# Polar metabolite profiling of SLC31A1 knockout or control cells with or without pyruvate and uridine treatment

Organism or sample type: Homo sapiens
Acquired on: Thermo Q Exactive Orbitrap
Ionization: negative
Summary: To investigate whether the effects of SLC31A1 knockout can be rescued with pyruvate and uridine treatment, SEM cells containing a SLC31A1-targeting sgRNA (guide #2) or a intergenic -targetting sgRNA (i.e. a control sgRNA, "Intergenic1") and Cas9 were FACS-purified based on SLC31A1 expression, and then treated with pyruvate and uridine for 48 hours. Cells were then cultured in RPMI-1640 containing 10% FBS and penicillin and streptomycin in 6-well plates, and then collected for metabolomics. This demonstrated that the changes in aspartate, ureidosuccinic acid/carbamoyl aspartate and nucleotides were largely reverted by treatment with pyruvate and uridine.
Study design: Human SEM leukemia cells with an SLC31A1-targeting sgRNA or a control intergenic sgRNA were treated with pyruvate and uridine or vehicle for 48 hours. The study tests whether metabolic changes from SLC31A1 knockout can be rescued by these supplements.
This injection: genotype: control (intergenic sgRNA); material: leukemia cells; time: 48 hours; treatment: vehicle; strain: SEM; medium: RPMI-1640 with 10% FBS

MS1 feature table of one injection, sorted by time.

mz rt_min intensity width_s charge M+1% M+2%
683.778 17.94 1.1e5 22 3 81 -
383.889 17.94 1.1e5 23 - - -
161.952 17.94 1.0e5 9 - - -
483.874 17.94 9.9e4 16 - - -
586.820 17.94 9.6e4 12 - - -
295.924 17.94 9.0e4 4 - - -
244.963 17.96 5.1e5 17 - - -
614.804 17.96 4.6e5 23 - - -
243.979 17.96 3.4e5 23 - - -
400.911 17.96 2.0e5 10 - - -
228.909 17.96 1.8e5 28 - - -
334.929 17.96 1.7e5 25 - - -
294.932 17.96 1.3e5 25 - - -
272.922 17.96 1.1e6 28 - - -
164.978 17.96 1.1e6 32 - - -
442.865 17.96 6.9e5 22 - - -
162.953 17.96 6.1e5 9 - - -
362.892 17.96 5.1e5 25 - - -
408.884 17.96 5.1e5 14 - - -
228.941 17.96 4.0e5 26 - - -
845.230 17.96 3.3e5 12 2 61 -
124.972 17.96 3.2e5 34 - - -
162.969 17.96 2.8e5 19 - - -
182.923 17.96 2.5e5 13 - - -
449.862 17.96 2.3e5 16 - - -
225.969 17.96 2.3e5 7 - - -
838.397 17.96 2.2e5 7 - - -
749.766 17.96 2.0e5 6 - - -
306.922 17.96 1.6e5 24 - - -
230.947 17.96 1.6e5 13 - - -
101.989 17.96 1.6e5 15 - - -
601.805 17.96 1.5e5 7 - - -
574.821 17.96 1.4e5 19 - - -
372.894 17.96 1.3e5 31 - - -
310.953 17.96 1.2e5 22 - - -
284.958 17.96 1.1e5 7 - - -
527.330 17.96 1.1e5 15 - - -
655.291 17.96 1.1e5 13 - - -
392.939 17.96 1.0e5 5 - - -
351.962 17.96 1.0e5 7 - - -
434.857 17.96 8.9e4 10 - - -
305.920 17.96 8.7e4 6 - - -
441.895 17.96 8.4e4 22 - - -
337.904 17.96 7.7e4 6 - - -
312.915 17.98 1.0e6 28 - - -
508.836 17.98 4.0e5 23 - - -
334.939 17.98 2.4e5 26 - - -
294.939 17.98 1.7e5 28 - - -
311.939 17.98 1.6e5 18 - - -
440.924 17.98 1.2e5 15 - - -
696.775 17.99 4.5e5 14 - - -
789.743 17.99 3.0e5 12 - - -
412.886 17.99 1.3e5 7 - - -
600.818 17.99 1.1e5 22 - - -
580.814 18.00 1.6e5 18 - - -
162.953 18.01 5.2e5 10 - - -
91.022 18.01 3.5e5 165 - - -
163.016 18.01 2.7e5 13 - - -
229.024 18.01 2.0e5 14 - - -
123.004 18.01 1.4e5 15 - - -
350.929 18.01 1.3e5 16 - - -
228.837 18.03 8.5e4 10 - - -
122.972 18.06 2.4e5 7 - - -
165.973 18.06 1.4e5 7 - - -
354.892 18.06 1.0e5 6 - - -
83.014 18.06 9.6e4 6 - - -
122.963 18.08 2.2e5 15 - - -
162.906 18.08 1.9e5 16 - - -
478.857 18.08 1.3e5 18 - - -
719.098 18.08 1.3e5 6 - - -
162.954 18.11 4.1e5 10 - - -
852.718 18.11 1.2e5 10 - - -
98.025 18.11 1.1e5 7 - - -
138.999 18.11 7.9e4 13 - - -
118.030 18.11 7.5e4 6 - - -
640.783 18.13 3.6e5 7 - - -
746.747 18.13 2.5e5 12 - - -
799.731 18.13 1.7e5 12 - - -
688.768 18.13 9.9e4 7 - - -
236.998 18.13 8.5e4 7 - - -
146.987 18.13 7.7e4 7 - - -
673.770 18.16 3.9e5 9 - - -
693.766 18.16 3.1e5 9 - - -
832.715 18.16 2.2e5 7 - - -
905.695 18.16 1.5e5 7 - - -
674.272 18.16 1.3e5 4 - - -
885.700 18.16 1.0e5 9 - - -
246.930 18.16 9.8e4 6 - - -
924.686 18.16 9.6e4 7 - - -
228.014 18.16 9.2e4 9 - - -
102.990 18.16 8.8e4 7 - - -
122.932 18.16 7.9e4 12 - - -
408.855 18.18 1.2e6 11 - - -
620.786 18.18 3.7e5 9 1 21 -
461.838 18.18 1.5e5 10 - - -
734.738 18.18 4.7e5 10 - - -
127.004 18.18 3.5e5 22 - - -
162.954 18.18 2.8e5 12 - - -
726.751 18.18 2.7e5 12 - - -
567.802 18.18 2.6e5 10 1 18 -
587.799 18.18 2.2e5 10 - - -
779.734 18.18 1.9e5 10 - - -
200.958 18.18 1.1e5 25 - - -
356.375 18.18 1.1e5 12 - - -
270.962 18.18 7.5e4 6 - - -
409.357 18.20 1.4e5 7 - - -
355.873 18.21 1.1e6 10 1 10 -
628.774 18.21 8.7e5 10 1 13 10
562.801 18.21 8.6e5 10 - - -
840.707 18.21 5.5e5 12 1 12 -
946.671 18.21 3.1e5 10 - - -
668.765 18.21 2.4e5 10 - - -
409.856 18.21 1.7e5 9 - - -
787.722 18.21 1.6e5 6 - - -
754.737 18.21 1.4e5 7 - - -
603.772 18.21 1.2e5 10 - - -
807.717 18.21 1.1e5 7 - - -
500.825 18.21 1.1e5 11 - - -
774.732 18.21 9.5e4 7 - - -
564.800 18.21 7.9e4 13 - - -
481.830 18.21 7.3e4 7 - - -
522.806 18.23 1.3e6 11 1 8 8
375.869 18.23 1.0e6 11 1 12 -
432.874 18.23 1.5e5 13 - - -
648.770 18.23 1.4e5 8 1 36 -
293.899 18.23 7.8e4 13 - - -
856.681 18.23 3.0e5 12 - - -
352.869 18.23 2.8e5 13 - - -
383.857 18.23 2.7e5 11 - - -
681.757 18.23 1.8e5 7 1 48 -
595.786 18.23 1.4e5 7 1 24 -
701.753 18.23 1.2e5 9 - - -
469.825 18.23 1.2e5 9 - - -
962.645 18.23 1.2e5 9 - - -
498.845 18.23 1.1e5 13 - - -
709.740 18.23 1.1e5 9 - - -
415.859 18.23 1.1e5 12 - - -
742.725 18.23 1.0e5 6 - - -
376.371 18.23 9.2e4 9 - - -
636.760 18.25 1.5e5 8 1 48 -
272.901 18.25 1.1e5 14 - - -
575.789 18.25 1.1e5 8 1 33 -
656.756 18.25 1.1e5 6 - - -
762.724 18.26 1.5e5 7 - - -
689.744 18.26 1.1e5 7 1 36 -
697.731 18.26 9.7e4 9 1 35 -
646.746 18.26 7.7e4 8 - - -
363.860 18.28 3.9e5 10 - - -
472.809 18.28 9.9e5 15 1 5 15
538.780 18.28 6.7e5 12 1 7 -
246.904 18.28 6.4e5 16 - - -
284.899 18.28 5.1e5 16 - - -
644.747 18.28 4.3e5 10 - - -
578.774 18.28 3.4e5 12 1 14 20
750.715 18.28 2.6e5 12 1 19 -
285.933 18.28 2.4e5 17 - - -
392.881 18.28 2.4e5 11 - - -
326.909 18.28 2.3e5 15 - - -
371.847 18.28 2.0e5 10 1 25 -
288.896 18.28 2.0e5 4 - - -
309.894 18.28 1.9e5 12 - - -
872.653 18.28 1.8e5 10 - - -
684.742 18.28 1.6e5 9 - - -
351.874 18.28 1.5e5 15 - - -
477.811 18.28 1.3e5 6 1 14 -
325.925 18.28 1.2e5 13 - - -
583.777 18.28 9.4e4 9 - - -
611.762 18.28 8.9e4 10 - - -
516.798 18.28 8.8e4 11 - - -
770.711 18.28 7.4e4 6 - - -
652.734 18.30 9.6e4 9 - - -
180.932 18.31 4.2e5 27 - - -
424.829 18.31 3.5e5 11 1 25 -
219.961 18.31 1.1e5 26 - - -
664.743 18.31 1.0e5 9 - - -
978.618 18.31 9.2e4 9 - - -
364.860 18.31 9.2e4 11 - - -
206.929 18.31 8.5e4 21 - - -
717.726 18.31 8.4e4 6 - - -
705.718 18.31 7.8e4 7 - - -
660.721 18.33 2.6e5 15 1 18 26
245.909 18.33 2.1e5 15 - - -
766.689 18.33 1.9e5 12 - - -
342.883 18.33 1.4e5 24 - - -
246.910 18.33 1.3e5 21 - - -
540.778 18.33 1.3e5 9 - - -
888.627 18.33 1.1e5 15 - - -
713.705 18.33 1.1e5 8 - - -
619.749 18.33 9.9e4 7 1 49 -
485.798 18.33 9.7e4 9 - - -
300.873 18.33 9.1e4 17 - - -
591.763 18.33 8.9e4 9 - - -
325.868 18.33 8.7e4 14 - - -
700.715 18.33 8.6e4 14 - - -
203.929 18.33 8.4e4 24 - - -
645.749 18.33 8.3e4 9 - - -
725.713 18.33 7.7e4 7 - - -
183.935 18.33 7.7e4 26 - - -
514.819 18.33 7.3e4 10 - - -
554.756 18.35 3.8e5 20 1 7 26
